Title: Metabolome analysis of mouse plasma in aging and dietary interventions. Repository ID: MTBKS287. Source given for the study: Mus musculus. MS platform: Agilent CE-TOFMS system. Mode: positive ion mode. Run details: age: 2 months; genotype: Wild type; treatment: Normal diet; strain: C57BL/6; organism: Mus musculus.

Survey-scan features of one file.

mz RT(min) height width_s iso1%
67.228 34.76 2.8e3 5 -
66.719 34.78 4.0e3 5 -
107.069 34.79 3.7e3 12 -
64.975 34.79 2.7e3 3 -
153.031 34.81 6.4e3 3 -
84.959 34.81 2.6e3 5 -
117.010 34.81 2.6e3 3 -
67.318 34.83 2.5e3 7 -
64.951 34.85 2.4e3 8 -
66.761 34.87 3.9e3 7 -
66.253 34.88 7.4e3 4 -
67.455 34.89 2.2e3 7 -
93.054 34.91 4.6e3 17 -
297.239 34.91 3.3e3 51 -
66.347 34.92 6.2e3 5 -
117.008 34.92 2.8e3 4 -
107.073 34.93 3.5e3 14 -
297.245 34.93 2.8e3 6 -
161.059 34.95 2.7e3 10 -
457.346 34.95 2.6e3 7 -
51.106 34.95 2.3e3 33 -
87.084 34.96 2.3e3 6 -
153.035 34.97 8.0e3 9 -
116.986 34.97 6.2e3 10 -
162.996 34.97 4.6e3 35 -
135.028 34.97 3.7e3 35 -
84.961 34.97 3.1e3 30 -
135.024 34.98 3.6e3 5 -
179.029 34.98 3.2e3 69 -
203.078 34.98 2.8e3 4 -
101.014 34.98 2.5e3 11 -
165.015 34.98 2.4e3 15 -
66.766 35.01 3.8e3 5 -
67.427 35.02 2.4e3 6 -
68.020 35.07 4.1e3 7 -
68.997 35.08 5.4e3 33 -
66.973 35.09 3.0e3 5 -
65.968 35.11 9.0e3 7 -
67.181 35.12 3.4e3 9 -
203.078 35.13 2.6e3 7 -
